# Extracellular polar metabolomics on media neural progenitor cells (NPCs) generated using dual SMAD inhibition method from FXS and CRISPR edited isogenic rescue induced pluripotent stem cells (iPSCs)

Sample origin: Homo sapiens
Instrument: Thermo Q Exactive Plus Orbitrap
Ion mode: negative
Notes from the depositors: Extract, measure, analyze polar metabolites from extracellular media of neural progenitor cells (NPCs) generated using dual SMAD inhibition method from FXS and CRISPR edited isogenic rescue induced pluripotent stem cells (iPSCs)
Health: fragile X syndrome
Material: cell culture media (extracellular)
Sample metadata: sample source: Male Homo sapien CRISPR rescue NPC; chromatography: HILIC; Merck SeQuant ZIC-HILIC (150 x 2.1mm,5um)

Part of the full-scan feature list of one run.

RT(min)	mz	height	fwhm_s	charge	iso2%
3.41	185.046	1.7e5	7	-	-
3.41	108.032	1.5e5	13	-	-
3.41	137.071	1.4e5	7	-	-
3.41	100.003	1.3e5	7	-	-
3.41	79.029	1.3e5	6	-	-
3.41	146.046	1.2e5	6	-	-
3.41	126.030	1.1e5	6	-	-
3.41	170.046	1.1e5	10	-	-
3.41	76.987	1.0e5	7	-	-
3.41	231.100	1.0e5	7	-	-
3.41	220.083	7.4e4	9	-	-
3.41	259.095	7.0e4	4	-	-
3.41	233.104	5.8e4	4	-	-
3.44	121.029	1.9e5	23	-	-
3.44	185.111	1.1e5	102	-	-
3.44	248.582	7.5e4	4	-	-
3.46	142.050	1.7e5	132	-	-
3.46	212.075	1.4e5	126	-	-
3.46	176.038	8.0e4	9	-	-
3.49	183.066	5.1e5	17	-	-
3.49	154.050	6.2e4	7	-	-
3.51	129.091	2.0e5	126	-	-
3.51	139.003	1.2e5	120	-	-
3.51	171.102	1.1e5	123	-	-
3.51	144.066	1.0e5	123	-	-
3.51	154.086	9.6e4	45	-	-
3.51	126.027	9.3e4	44	-	-
3.51	157.013	8.1e4	6	-	-
3.51	187.097	7.3e4	11	-	-
3.51	134.864	7.2e4	6	-	-
3.51	171.077	7.1e4	10	-	-
3.51	116.933	6.9e4	11	-	-
3.51	179.034	6.5e4	9	-	-
3.53	114.001	7.0e4	11	-	-
3.53	220.101	6.6e4	4	-	-
3.56	208.065	1.2e5	16	-	-
3.56	210.931	9.7e4	19	-	-
3.56	157.991	9.4e4	14	-	-
3.56	168.049	8.5e4	52	-	-
3.56	240.143	6.0e4	16	-	-
3.56	162.959	5.9e4	9	-	-
3.58	87.044	5.8e5	32	-	-
3.58	137.046	1.1e5	10	-	-
3.58	195.067	6.8e4	6	-	-
3.58	146.046	6.8e4	6	-	-
3.61	93.045	1.9e5	24	-	-
3.61	203.001	1.1e5	11	-	-
3.61	90.970	8.7e4	19	-	-
3.61	123.066	8.2e4	9	-	-
3.61	106.036	7.2e4	11	-	-
3.61	72.008	7.0e4	6	-	-
3.61	76.987	6.8e4	6	-	-
3.61	170.081	6.7e4	19	-	-
3.61	187.081	6.2e4	9	-	-
3.61	206.068	6.1e4	7	-	-
3.61	265.050	5.8e4	32	-	-
3.63	115.075	2.7e5	132	-	-
3.63	218.068	8.8e4	9	-	-
3.63	95.060	7.9e4	9	-	-
3.63	92.032	7.6e4	10	-	-
3.63	142.022	7.4e4	6	-	-
3.63	206.046	7.2e4	14	-	-
3.63	220.084	6.6e4	6	-	-
3.63	429.048	5.9e4	14	1	-
3.65	127.003	7.8e4	26	-	-
3.65	170.071	5.8e4	7	-	-
3.68	133.991	7.6e5	14	-	-
3.68	152.985	1.4e5	13	-	-
3.68	164.034	7.9e4	19	-	-
3.70	138.055	2.8e5	22	-	-
3.70	228.033	1.1e5	16	1	-
3.70	119.975	1.0e5	9	-	-
3.70	94.971	7.1e4	13	-	-
3.70	192.077	6.6e4	6	-	-
3.70	143.070	6.4e4	14	-	-
3.71	345.126	2.2e5	10	1	-
3.73	166.050	4.5e5	20	-	-
3.73	122.060	1.6e5	20	-	-
3.73	350.018	1.2e5	15	1	-
3.73	118.008	7.3e4	14	-	-
3.73	344.130	6.8e4	11	-	-
3.73	263.044	6.5e4	13	-	-
3.75	227.067	2.3e5	16	-	-
3.77	162.066	8.0e5	46	-	-
3.77	198.078	7.7e5	45	-	-
3.77	144.056	7.5e5	43	-	-
3.77	152.001	7.3e5	16	-	-
3.77	146.071	7.2e5	42	-	-
3.77	172.062	7.1e5	26	-	-
3.77	173.082	6.3e5	26	-	-
3.77	187.062	6.0e5	72	-	-
3.77	202.073	5.9e5	27	-	-
3.77	146.035	5.8e5	26	-	-
3.77	213.089	5.7e5	17	-	-
3.77	160.051	5.2e5	24	-	-
3.77	210.078	5.1e5	35	-	-
3.77	216.089	4.8e5	39	-	-
3.77	190.073	4.6e5	42	-	-
3.77	108.055	4.6e5	46	-	-
3.77	225.089	4.6e5	4	-	-
3.77	96.055	4.5e5	26	-	-
3.77	184.062	4.5e5	66	-	-
3.77	119.024	4.5e5	78	-	-
3.77	133.040	4.5e5	34	-	-
3.77	214.073	4.0e5	42	-	-
3.77	165.077	3.9e5	24	-	-
3.77	200.094	3.7e5	27	-	-
3.77	164.082	3.5e5	22	-	-
3.77	135.055	3.5e5	33	-	-
3.77	201.078	3.3e5	27	-	-
3.77	119.060	3.3e5	70	-	-
3.77	111.055	3.3e5	66	-	-
3.77	212.094	3.2e5	40	-	-
3.77	162.078	3.1e5	24	-	-
3.77	188.057	3.0e5	43	-	-
3.77	89.013	2.9e5	24	-	-
3.77	158.071	2.7e5	34	-	-
3.77	204.088	2.4e5	39	-	-
3.77	205.073	2.4e5	22	-	-
3.77	199.073	2.3e5	26	-	-
3.77	239.105	2.3e5	4	-	-
3.77	110.043	2.1e5	34	-	-
3.77	142.040	2.0e5	40	-	-
3.77	176.046	2.0e5	46	-	-
3.77	230.105	1.9e5	9	-	-
3.77	199.062	1.9e5	76	-	-
3.77	79.029	1.9e5	14	-	-
3.77	255.100	1.9e5	4	1	-
3.77	94.040	1.7e5	24	-	-
3.77	147.055	1.7e5	33	-	-
3.77	201.089	1.7e5	16	-	-
3.77	224.094	1.7e5	9	-	-
3.77	122.071	1.5e5	33	-	-
3.77	178.073	1.5e5	7	-	-
3.77	117.045	1.4e5	36	-	-
3.77	217.073	1.4e5	36	-	-
3.77	84.027	1.4e5	34	-	-
3.77	180.077	1.4e5	33	-	-
3.77	240.089	1.3e5	4	-	-
3.77	149.054	1.3e5	24	-	-
3.77	187.081	1.3e5	11	-	-
3.77	187.098	1.3e5	11	-	-
3.77	144.019	1.2e5	14	-	-
3.77	257.116	1.2e5	7	-	-
3.77	215.093	1.2e5	44	-	-
3.77	197.083	1.2e5	39	-	-
3.77	219.088	1.1e5	23	-	-
3.77	190.062	1.1e5	32	-	-
3.77	95.060	1.1e5	36	-	-
3.77	154.061	1.1e5	22	-	-
3.77	146.046	1.1e5	6	-	-
3.77	165.066	1.1e5	47	-	-
3.77	186.041	1.1e5	30	-	-
3.77	226.109	1.1e5	8	-	-
3.77	152.034	1.1e5	103	-	-
3.77	181.051	1.0e5	19	-	-
3.77	141.066	9.4e4	40	-	-
3.77	282.111	9.1e4	10	-	-
3.77	155.045	9.1e4	16	-	-
3.77	139.014	8.5e4	23	-	-
3.77	240.100	8.2e4	4	-	-
3.77	168.041	8.1e4	9	-	-
3.77	226.084	7.7e4	10	-	-
3.77	220.084	7.7e4	9	-	-
3.77	244.120	6.5e4	9	-	-
3.77	276.101	6.4e4	4	-	-
3.77	221.068	6.3e4	4	-	-
3.77	94.982	6.2e4	10	-	-
3.77	242.116	5.9e4	4	-	-
3.77	73.016	5.8e4	6	-	-
3.80	135.944	3.1e5	132	-	-
3.80	127.039	1.1e5	125	-	-
3.82	96.044	9.9e4	30	-	-
3.82	132.867	8.5e4	13	-	-
3.82	154.050	7.9e4	20	-	-
3.84	135.067	3.8e5	34	-	-
3.84	146.054	2.6e5	35	-	-
3.84	182.046	1.7e5	53	-	-
3.84	203.057	1.7e5	55	-	-
3.84	213.078	1.5e5	83	-	-
3.84	123.030	1.3e5	33	-	-
3.84	172.051	1.2e5	67	-	-
3.84	189.089	9.9e4	13	-	-
3.84	238.021	9.8e4	18	-	-
3.84	174.041	9.5e4	39	-	-
3.84	123.066	9.3e4	19	-	-
3.84	112.003	9.1e4	10	-	-
3.84	122.054	9.0e4	7	-	-
3.84	106.036	8.9e4	7	-	-
3.84	175.025	8.7e4	22	-	-
3.84	217.084	8.3e4	9	-	-
3.84	215.068	8.3e4	17	-	-
3.84	164.057	7.7e4	6	-	-
3.84	141.030	7.6e4	10	-	-
3.84	84.044	6.9e4	17	-	-
3.84	167.045	6.5e4	17	-	-
3.84	206.046	6.5e4	6	-	-
3.84	226.092	6.0e4	4	-	-
3.87	255.089	1.6e5	23	-	-
3.87	257.078	1.9e5	18	1	4
